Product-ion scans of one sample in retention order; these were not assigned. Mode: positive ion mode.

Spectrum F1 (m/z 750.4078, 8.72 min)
709.380[100] 711.379[53] 710.383[43] 693.348[32] 712.383[21]
695.345[13] 694.353[11] 655.318[6] 696.357[6] 653.316[6]
487.180[5] 387.211[5] 631.434[4] 713.388[4] 331.144[3]
489.189[3] 333.068[3]

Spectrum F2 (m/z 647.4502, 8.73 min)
647.449[100] 535.324[27] 423.200[25] 536.324[16] 424.201[12]
226.954[9] 235.051[9] 214.014[8] 537.332[8] 645.484[8]
487.821[7] 645.815[7] 644.562[7] 389.296[7] 205.126[7]
384.442[7] 517.313[7] 518.331[7] 562.359[7] 311.066[7]
372.167[6] 619.247[6] 305.971[6] 501.204[6] 401.992[6]
173.859[6] 352.017[6] 645.540[6]

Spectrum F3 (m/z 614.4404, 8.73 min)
614.441[100] 502.314[36] 503.315[27] 446.254[13] 504.313[11]
390.188[11] 255.234[9] 505.325[9] 559.372[8] 372.204[8]
504.011[7] 391.191[7] 165.077[6] 455.299[6] 255.937[6]
270.132[6] 611.919[6] 429.259[6] 611.396[6] 458.183[6]
484.061[6] 262.106[5] 334.139[5] 372.176[5] 501.837[5]
321.199[5] 368.964[5] 185.110[5]

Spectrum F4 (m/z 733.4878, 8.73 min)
733.491[100] 674.468[59] 562.341[57] 226.947[56] 233.075[40]
449.335[38] 279.087[38] 390.243[37] 158.965[36] 261.095[36]
379.917[36] 206.085[34] 561.321[34] 239.959[32] 492.350[32]
560.100[32] 730.521[32] 217.088[31] 702.438[31] 187.070[30]
449.212[30] 666.446[30] 730.383[30] 235.103[30] 665.435[30]
669.461[30] 167.801[29] 216.912[29]

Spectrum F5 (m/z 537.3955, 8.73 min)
129.991[100] 284.049[68] 534.332[66] 162.943[58] 222.951[57]
537.397[56] 225.114[47] 210.015[44] 224.890[43] 247.898[43]
254.252[43] 489.339[43] 337.162[42] 122.093[41] 108.947[40]
287.177[40] 535.497[40] 190.865[39] 267.157[39] 321.188[39]
421.227[39] 505.321[39] 236.160[38] 116.058[37] 383.303[37]
239.247[36] 399.804[36] 200.106[35]

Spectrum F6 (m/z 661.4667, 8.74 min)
661.472[100] 601.431[47] 549.331[41] 377.201[39] 371.147[37]
546.372[37] 383.139[32] 489.322[28] 434.275[28] 658.482[24]
197.977[24] 135.073[23] 301.227[23] 496.281[23] 117.116[22]
151.079[22] 161.840[22] 547.404[22] 502.720[21] 659.486[21]
187.152[21] 207.072[21] 180.077[20] 304.122[20] 378.200[20]
357.144[19] 659.588[19] 470.936[19]

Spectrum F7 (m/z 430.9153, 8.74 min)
311.298[100] 158.965[47] 182.896[38] 429.315[38] 221.068[30]
176.068[29] 429.230[29] 284.180[29] 246.224[28] 226.947[27]
387.104[27] 109.064[25] 227.137[24] 319.215[22] 321.941[20]
184.885[20] 312.298[19] 356.208[19] 314.316[18] 386.208[18]
397.027[17] 295.011[16] 428.401[16] 309.280[13] 428.331[11]
414.408[10] 106.937[6] 216.001[3]

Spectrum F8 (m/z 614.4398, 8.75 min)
614.443[100] 502.314[36] 503.319[10] 504.320[7] 612.516[5]
365.216[5] 372.167[5] 345.247[4] 294.905[4] 122.096[4]
226.956[4] 334.133[4] 475.431[4] 502.182[4] 502.395[4]
256.240[4] 446.257[4] 612.912[4] 374.352[4] 285.276[4]
611.409[4] 134.067[4] 611.927[4] 167.106[3] 447.330[3]
329.231[3] 363.249[3] 464.382[3]

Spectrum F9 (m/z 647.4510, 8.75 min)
647.448[100] 535.325[44] 423.209[21] 645.495[18] 133.089[14]
636.910[14] 450.243[12] 536.323[11] 441.723[11] 517.327[11]
519.323[11] 243.953[11] 514.495[10] 107.963[10] 607.002[10]
511.375[9] 644.644[9] 242.919[9] 406.193[9] 221.045[9]
141.013[9] 193.118[9] 536.357[9] 161.059[8] 404.294[8]
644.401[8] 274.138[8] 550.781[8]

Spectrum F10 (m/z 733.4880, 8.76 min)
733.491[100] 673.474[61] 226.953[58] 243.945[38] 279.088[35]
561.334[35] 674.482[29] 557.359[26] 669.434[26] 468.120[25]
730.515[25] 176.071[25] 562.353[25] 251.174[24] 270.990[24]
216.927[23] 311.002[23] 469.297[23] 157.140[22] 731.554[22]
292.164[22] 401.905[22] 710.502[22] 297.090[21] 156.983[21]
310.215[21] 371.158[21] 544.340[21]

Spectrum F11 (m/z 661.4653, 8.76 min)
661.466[100] 371.170[39] 616.463[37] 659.483[34] 377.181[31]
349.729[26] 601.460[23] 172.121[23] 217.085[23] 226.945[23]
347.829[23] 550.349[23] 391.251[22] 302.829[21] 439.213[21]
222.120[21] 134.884[20] 354.337[20] 298.914[20] 405.307[20]
434.239[20] 590.319[20] 148.013[19] 207.063[19] 278.133[19]
146.925[19] 232.796[19] 247.053[19]

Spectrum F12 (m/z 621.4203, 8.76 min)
621.415[100] 619.423[50] 619.302[19] 170.101[17] 571.891[17]
422.401[16] 477.294[16] 545.414[16] 231.968[15] 280.998[15]
544.870[15] 239.100[15] 508.293[14] 226.955[14] 606.860[14]
607.630[14] 175.079[14] 278.336[14] 191.025[14] 265.981[14]
240.962[13] 425.306[13] 618.461[13] 618.471[13] 619.536[13]
340.364[13] 421.281[13] 617.393[13]

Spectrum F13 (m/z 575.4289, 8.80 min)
575.429[100] 463.301[27] 573.435[19] 450.150[18] 573.404[18]
151.937[13] 330.251[13] 371.162[13] 476.464[13] 535.286[12]
463.117[12] 464.308[12] 250.185[11] 409.135[11] 429.499[11]
461.491[11] 462.265[11] 532.440[11] 573.316[11] 228.179[11]
226.957[11] 436.294[11] 133.098[10] 372.172[10] 389.305[10]
465.302[10] 491.376[10] 239.085[10]

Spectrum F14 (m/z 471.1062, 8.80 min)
172.117[100] 116.053[31] 469.336[20] 170.015[17] 205.089[16]
241.163[15] 173.118[14] 185.127[14] 189.019[14] 246.156[14]
347.177[13] 369.267[13] 288.036[13] 370.369[13] 270.031[12]
341.213[12] 250.046[12] 124.947[12] 413.324[12] 421.997[12]
215.122[11] 284.020[11] 266.006[11] 440.077[11] 310.125[11]
344.117[11] 469.385[10] 197.074[10]

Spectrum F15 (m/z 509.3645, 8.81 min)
507.338[100] 372.180[85] 506.333[72] 509.367[64] 269.266[61]
162.124[53] 493.186[53] 172.124[52] 156.149[51] 507.275[49]
171.008[45] 371.163[44] 122.094[41] 208.127[41] 341.015[41]
156.985[40] 288.782[40] 347.165[40] 274.982[39] 336.144[39]
421.252[39] 158.962[38] 243.813[38] 337.924[37] 398.250[36]
284.268[35] 298.337[34] 438.817[34]

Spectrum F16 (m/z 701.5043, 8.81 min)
701.507[100] 226.951[89] 274.135[60] 592.410[54] 158.963[50]
375.190[45] 431.254[43] 312.292[42] 488.319[42] 459.327[37]
341.008[34] 587.055[34] 198.985[33] 120.009[32] 256.148[32]
432.213[31] 589.359[30] 263.126[29] 319.234[29] 447.843[29]
224.881[28] 348.156[27] 412.249[27] 121.065[26] 169.080[26]
699.490[26] 205.129[25] 228.125[25]

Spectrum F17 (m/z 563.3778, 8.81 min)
561.395[100] 226.955[46] 324.339[31] 158.964[27] 205.820[27]
561.517[26] 248.905[25] 505.345[25] 223.070[23] 281.293[23]
127.040[22] 203.071[22] 386.815[21] 410.207[21] 452.328[21]
222.904[20] 230.107[20] 273.173[20] 223.041[18] 246.134[18]
295.080[18] 298.340[18] 357.155[18] 226.990[17] 560.337[17]
258.997[17] 282.305[17] 310.314[17]

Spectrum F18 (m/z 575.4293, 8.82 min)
575.430[100] 463.305[44] 464.303[21] 351.182[15] 573.443[10]
552.428[8] 493.254[6] 289.812[6] 301.090[6] 462.254[6]
573.397[6] 109.097[6] 573.526[6] 239.048[6] 351.097[6]
177.866[5] 505.448[5] 185.108[5] 352.200[5] 406.042[5]
573.851[5] 309.194[5] 476.243[5] 529.378[5] 129.994[5]
170.928[5] 490.288[5] 240.197[5]

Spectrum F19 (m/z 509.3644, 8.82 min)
509.361[100] 223.044[52] 470.334[52] 507.318[48] 397.235[45]
444.309[45] 249.144[44] 130.103[43] 235.123[43] 378.326[41]
158.967[40] 371.179[40] 506.340[40] 148.023[38] 438.243[38]
341.188[37] 429.677[37] 431.279[37] 397.267[36] 366.176[34]
232.861[33] 236.936[33] 248.215[33] 319.978[33] 384.104[32]
240.151[30] 469.332[30] 397.790[28]

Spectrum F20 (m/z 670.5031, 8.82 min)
670.508[100] 558.371[46] 283.267[45] 311.296[38] 334.122[22]
428.260[21] 446.253[20] 226.954[12] 499.372[12] 175.881[12]
229.146[12] 284.265[12] 301.208[12] 119.089[12] 158.963[12]
446.199[12] 668.545[12] 558.281[11] 309.292[11] 360.063[11]
632.434[11] 447.275[11] 640.438[11] 227.957[11] 629.385[11]
277.142[10] 617.374[10] 312.289[10]

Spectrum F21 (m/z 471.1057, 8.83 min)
116.052[100] 172.117[55] 184.892[33] 197.978[28] 469.397[27]
287.168[25] 173.115[25] 204.085[25] 173.079[23] 369.352[22]
210.070[22] 340.329[21] 129.985[21] 286.034[21] 103.039[20]
128.140[20] 200.856[20] 126.848[18] 329.172[18] 270.244[17]
320.217[17] 468.259[17] 122.101[17] 469.281[16] 309.138[15]
312.711[15] 371.236[15] 325.229[14]

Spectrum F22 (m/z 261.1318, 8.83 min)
169.047[100] 171.107[87] 245.115[87] 259.116[80] 191.821[69]
249.798[65] 247.132[63] 248.135[63] 177.132[31] 231.199[30]

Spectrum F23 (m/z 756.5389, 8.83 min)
712.383[100] 713.384[61] 756.541[54] 711.381[49] 714.398[34]
472.275[25] 584.393[25] 158.961[24] 129.998[24] 489.190[21]
696.359[19] 695.338[16] 673.455[15] 449.164[15] 696.498[15]
388.226[15] 319.046[13] 724.465[13] 148.918[13] 256.139[13]
360.140[13] 585.381[12] 216.924[12] 636.093[12] 226.945[12]
277.162[12] 302.020[12] 373.652[12]

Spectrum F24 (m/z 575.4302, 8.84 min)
575.430[100] 463.304[35] 464.310[22] 351.180[11] 465.307[4]
573.429[4] 573.540[4] 463.143[4] 156.953[4] 147.931[4]
199.915[3] 569.928[3] 186.951[3] 573.477[3] 151.146[3]
168.940[3] 282.278[3] 322.021[3] 368.186[3] 375.165[3]
572.882[3] 150.100[3] 285.171[3] 480.247[3] 198.216[3]
527.380[3] 130.064[3] 308.382[3]

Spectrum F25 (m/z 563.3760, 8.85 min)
563.379[100] 561.408[23] 412.423[17] 240.182[16] 561.358[16]
560.889[16] 312.299[15] 560.540[15] 208.895[15] 533.341[15]
158.962[14] 281.310[14] 156.983[14] 282.280[13] 158.979[13]
175.029[13] 223.038[13] 200.949[12] 190.907[12] 269.139[12]
327.325[12] 379.321[12] 270.974[12] 385.181[12] 179.975[11]
256.189[11] 530.385[11] 184.887[10]

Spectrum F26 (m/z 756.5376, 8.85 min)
712.383[100] 713.380[36] 756.533[36] 695.360[35] 696.367[29]
711.371[27] 226.952[21] 658.319[21] 644.430[17] 714.412[17]
439.143[16] 327.055[16] 276.956[15] 463.928[15] 336.028[15]
584.417[15] 197.967[14] 173.141[14] 216.094[14] 265.057[14]
275.125[14] 518.920[14] 568.869[14] 158.965[14] 171.110[14]
273.184[14] 375.929[14] 400.992[14]

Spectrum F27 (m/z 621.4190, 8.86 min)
621.421[100] 226.959[19] 619.405[19] 604.490[17] 448.484[16]
584.623[14] 135.037[14] 158.964[13] 273.151[13] 195.115[12]
597.858[12] 107.963[12] 311.299[12] 337.364[12] 135.002[12]
559.532[12] 579.044[12] 417.239[12] 579.324[12] 216.922[11]
200.146[11] 253.039[11] 349.015[11] 619.444[11] 365.266[10]
391.188[10] 397.258[10] 499.381[10]

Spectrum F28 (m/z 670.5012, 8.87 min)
670.498[100] 446.254[72] 558.379[51] 283.263[43] 311.292[27]
428.236[24] 334.129[22] 243.941[21] 559.380[21] 429.243[20]
129.987[19] 447.254[19] 265.958[15] 316.118[15] 335.125[14]
158.964[14] 191.072[13] 245.021[12] 317.118[12] 401.925[12]
106.956[11] 107.971[11] 128.949[11] 385.146[10] 162.053[10]
443.038[10] 122.103[10] 310.318[10]

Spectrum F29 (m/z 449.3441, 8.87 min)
447.294[100] 211.077[83] 187.072[78] 221.101[73] 291.182[60]
201.096[57] 115.049[56] 261.123[54] 138.139[53] 371.167[53]
239.105[52] 184.883[51] 234.119[51] 107.965[50] 114.090[50]
209.096[50] 105.033[49] 139.042[48] 195.858[48] 209.128[48]
114.904[47] 163.153[47] 168.093[46] 159.082[45] 171.084[45]
179.092[44] 188.083[44] 238.084[44]

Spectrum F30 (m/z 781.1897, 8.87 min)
781.190[100] 226.951[25] 129.983[23] 672.473[19] 779.483[18]
696.918[17] 387.187[17] 158.977[16] 107.076[15] 561.106[15]
283.051[15] 686.470[15] 705.519[15] 575.414[14] 356.063[14]
676.153[14] 369.872[14] 689.843[14] 713.479[14] 769.394[14]
778.408[14] 577.378[13] 755.381[13] 674.445[13] 196.140[13]
777.653[13] 225.049[12] 407.257[12]

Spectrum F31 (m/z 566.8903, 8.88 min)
226.955[100] 564.387[95] 563.380[84] 158.964[63] 249.858[60]
181.052[54] 190.094[50] 157.075[50] 183.177[48] 564.604[48]
158.987[45] 312.200[44] 109.067[41] 311.310[41] 342.203[41]
565.336[41] 473.346[36] 352.822[36] 215.178[35] 468.319[34]
290.099[32] 563.550[31] 469.004[29] 565.376[29] 172.106[28]
231.017[28] 343.135[28] 184.891[27]

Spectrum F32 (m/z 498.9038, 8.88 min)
158.963[100] 287.822[33] 429.239[30] 497.235[30] 142.927[28]
193.994[28] 496.835[28] 497.361[28] 156.946[27] 141.093[27]
163.050[27] 317.150[26] 371.155[25] 400.303[25] 159.966[24]
164.158[24] 465.197[23] 496.343[23] 347.155[21] 441.310[21]
227.951[20] 387.191[20] 478.391[20] 352.093[20] 483.358[18]
411.227[18] 313.168[16] 428.263[16]

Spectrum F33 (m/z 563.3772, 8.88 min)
563.375[100] 561.389[31] 282.281[31] 226.955[23] 495.993[18]
199.176[17] 313.238[13] 176.031[13] 436.835[13] 375.859[13]
275.154[12] 273.164[11] 459.245[11] 448.248[10] 464.163[10]
162.177[10] 207.167[10] 481.268[10] 561.482[10] 313.154[9]
426.304[9] 223.029[9] 283.272[9] 386.158[9] 317.164[9]
281.299[9] 344.183[8] 359.168[8]

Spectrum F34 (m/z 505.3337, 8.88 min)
505.336[100] 371.170[68] 188.992[41] 108.087[37] 443.692[37]
459.403[36] 186.888[35] 264.186[35] 175.050[33] 480.365[31]
502.472[31] 503.315[29] 270.974[28] 294.349[28] 185.119[26]
368.117[26] 338.180[26] 129.980[25] 184.894[25] 231.732[25]
464.292[25] 372.180[23] 393.206[22] 101.090[21] 503.182[21]
224.067[20] 502.227[17] 437.234[12]

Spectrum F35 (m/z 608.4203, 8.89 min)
608.420[100] 335.071[37] 318.058[23] 122.098[20] 565.254[16]
334.070[16] 512.389[16] 605.418[16] 300.065[15] 129.989[15]
243.944[15] 301.034[14] 606.416[14] 565.284[12] 333.070[12]
226.954[12] 317.063[12] 287.984[12] 105.134[12] 546.358[12]
283.161[11] 371.385[11] 107.971[11] 182.902[11] 336.057[11]
605.351[11] 257.999[10] 316.063[10]

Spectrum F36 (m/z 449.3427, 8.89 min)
187.075[100] 225.089[100] 238.105[73] 235.112[72] 240.109[68]
447.295[67] 181.062[58] 239.108[55] 128.068[52] 224.085[51]
213.101[46] 188.079[42] 371.167[42] 149.131[41] 223.104[41]
267.148[41] 143.086[41] 197.094[41] 153.070[40] 184.051[40]
107.970[38] 175.119[38] 178.071[38] 193.074[38] 209.062[38]
211.071[38] 191.080[37] 220.087[37]

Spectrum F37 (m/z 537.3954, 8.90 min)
537.397[100] 535.468[45] 283.272[36] 129.987[32] 249.128[32]
243.947[29] 369.204[28] 170.000[27] 298.347[27] 197.972[25]
150.061[23] 535.351[23] 535.406[23] 336.805[22] 472.342[22]
488.337[22] 531.352[22] 280.232[21] 231.768[20] 224.959[19]
322.139[19] 375.231[19] 318.779[19] 534.403[19] 215.093[18]
421.248[18] 497.266[17] 371.163[17]

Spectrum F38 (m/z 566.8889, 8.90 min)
564.376[100] 226.953[71] 563.376[67] 158.961[30] 184.883[28]
299.304[27] 564.803[26] 129.983[23] 130.992[23] 291.882[22]
301.214[22] 312.334[21] 205.069[21] 344.353[21] 372.272[21]
369.221[20] 373.186[20] 313.919[19] 431.275[19] 523.395[19]
235.122[18] 564.444[18] 282.947[17] 532.362[17] 228.965[15]
232.900[15] 564.226[15] 395.214[15]

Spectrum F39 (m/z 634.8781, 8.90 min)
226.952[100] 158.966[36] 598.398[29] 312.288[27] 287.036[25]
478.373[23] 352.900[23] 617.497[23] 555.542[22] 218.931[22]
228.959[22] 238.943[22] 335.255[22] 226.044[21] 294.940[21]
311.293[21] 153.132[21] 331.211[21] 123.119[20] 633.304[20]
489.661[19] 371.167[19] 491.301[18] 537.383[18] 426.341[17]
475.370[17] 547.079[17] 226.005[16]

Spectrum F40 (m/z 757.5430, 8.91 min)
757.545[100] 265.968[45] 713.397[40] 226.953[36] 331.146[30]
712.390[26] 176.156[24] 275.154[24] 158.966[23] 306.163[23]
403.267[22] 586.732[22] 194.066[22] 281.063[21] 501.981[20]
284.919[19] 458.785[19] 292.899[19] 184.905[19] 243.112[19]
359.009[19] 705.493[19] 320.106[18] 330.009[18] 344.989[18]
184.983[18] 306.874[18] 410.255[18]

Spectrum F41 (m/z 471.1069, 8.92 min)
172.117[100] 116.051[62] 128.148[51] 469.366[42] 118.042[31]
155.842[31] 109.130[30] 173.120[30] 267.984[26] 268.039[26]
394.117[24] 171.000[23] 469.327[22] 117.051[21] 129.987[20]
339.164[20] 254.030[19] 157.105[19] 185.891[19] 429.281[18]
270.024[17] 298.989[17] 174.108[17] 193.046[16] 200.066[16]
173.967[16] 377.190[16] 286.041[15]

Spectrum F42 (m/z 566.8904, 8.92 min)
226.952[100] 158.965[92] 563.385[55] 564.387[43] 227.965[33]
229.075[32] 544.915[31] 184.887[30] 505.336[27] 109.101[26]
235.210[26] 367.307[26] 124.090[24] 130.159[23] 283.262[23]
294.174[23] 307.309[23] 429.279[23] 467.267[23] 312.340[22]
233.209[22] 298.332[22] 118.954[20] 160.967[20] 369.090[20]
532.356[20] 125.025[19] 226.873[19]

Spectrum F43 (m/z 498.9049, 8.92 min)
158.963[100] 226.952[63] 184.888[45] 371.171[39] 121.143[37]
123.050[37] 497.356[37] 158.104[34] 172.113[34] 173.117[31]
496.341[31] 324.245[30] 456.361[30] 146.840[28] 213.008[28]
456.484[27] 496.832[27] 192.151[27] 457.245[27] 495.561[27]
459.419[26] 116.056[25] 189.049[25] 252.871[24] 428.207[23]
454.322[23] 331.938[23] 429.778[22]

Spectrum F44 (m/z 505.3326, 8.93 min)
505.334[100] 371.169[31] 107.073[28] 252.883[27] 123.109[27]
413.295[27] 294.095[26] 421.206[26] 263.762[25] 393.263[25]
502.435[25] 503.390[25] 471.341[24] 110.105[23] 502.391[23]
301.977[23] 318.007[23] 449.178[23] 503.299[23] 488.278[22]
330.243[22] 503.425[22] 197.972[21] 230.929[20] 308.098[20]
486.375[20] 139.137[19] 226.945[19]

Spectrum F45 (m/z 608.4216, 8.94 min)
608.421[100] 317.054[16] 335.061[11] 565.270[8] 336.065[5]
318.049[5] 316.065[4] 605.423[4] 333.072[4] 299.028[4]
191.150[4] 301.022[3] 129.986[3] 302.028[3] 267.004[3]
192.143[3] 319.028[3] 283.260[3] 237.105[3] 522.218[3]
566.262[3] 564.277[2] 606.381[2] 549.244[2] 235.186[2]
596.864[2] 297.069[2] 315.060[2]

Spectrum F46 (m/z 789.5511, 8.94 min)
789.542[100] 279.087[77] 226.952[49] 729.507[32] 189.088[30]
787.556[29] 388.845[27] 205.082[27] 297.091[26] 787.599[25]
187.080[24] 731.538[24] 786.565[23] 728.497[22] 379.915[21]
786.051[21] 617.407[20] 261.074[20] 307.156[19] 730.569[19]
280.088[19] 242.931[18] 214.804[18] 129.988[17] 236.114[17]
566.354[17] 674.450[17] 430.918[17]

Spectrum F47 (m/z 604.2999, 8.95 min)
563.263[100] 333.068[82] 315.055[63] 565.267[47] 335.065[46]
299.026[41] 465.153[39] 564.269[31] 271.082[26] 317.050[23]
601.484[23] 191.141[23] 179.004[22] 332.145[20] 219.091[20]
301.024[19] 566.272[18] 175.113[18] 551.935[17] 336.068[16]
563.195[16] 349.204[16] 231.222[15] 466.558[15] 253.067[15]
300.030[15] 473.029[15] 507.224[15]

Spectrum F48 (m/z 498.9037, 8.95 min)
158.964[100] 226.954[91] 371.158[48] 235.030[46] 227.032[45]
315.150[44] 408.064[44] 416.465[44] 497.384[44] 323.991[41]
211.101[40] 347.176[39] 184.891[38] 431.149[38] 457.386[38]
234.103[36] 483.396[35] 457.340[33] 387.292[32] 496.834[31]
161.941[28] 195.078[28] 496.368[28] 123.041[27] 325.006[25]
458.374[25] 148.034[23] 425.174[23]

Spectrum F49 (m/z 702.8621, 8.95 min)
226.955[100] 158.964[69] 122.095[40] 159.969[35] 116.112[33]
226.127[31] 700.630[30] 155.081[29] 325.889[27] 216.818[26]
369.898[26] 107.071[23] 229.124[23] 224.887[23] 245.122[22]
658.496[22] 207.140[22] 332.158[21] 381.206[20] 228.958[20]
156.950[20] 506.257[20] 668.472[20] 133.098[19] 139.135[19]
260.125[19] 304.155[19] 535.313[19]

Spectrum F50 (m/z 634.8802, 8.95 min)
158.967[100] 226.953[81] 311.296[39] 265.961[27] 313.058[27]
606.398[26] 310.808[25] 344.755[24] 418.259[23] 283.260[22]
420.280[22] 572.466[21] 633.303[21] 165.061[21] 230.098[21]
569.366[21] 291.884[20] 294.946[20] 207.092[20] 503.363[19]
594.678[19] 217.091[19] 136.111[18] 184.891[18] 596.368[18]
161.898[18] 197.969[18] 221.112[18]

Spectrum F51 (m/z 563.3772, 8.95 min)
563.377[100] 226.951[61] 561.395[59] 158.965[34] 180.100[28]
560.381[19] 275.864[19] 551.042[17] 532.792[17] 240.206[17]
424.275[17] 282.317[15] 561.312[15] 164.081[15] 307.320[15]
252.874[13] 227.086[13] 292.946[13] 485.310[13] 506.342[13]
156.973[12] 255.107[12] 560.529[12] 185.896[12] 411.283[12]
555.517[12] 560.420[12] 561.514[12]

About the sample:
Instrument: maXis
Run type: standard
Method: Bruker maXis qTOF, positive ESI, C18 reversed phase LC-MS/MS
Material: natural product library compound MLS001047529
Project: NIH Natural Products Library
Accession: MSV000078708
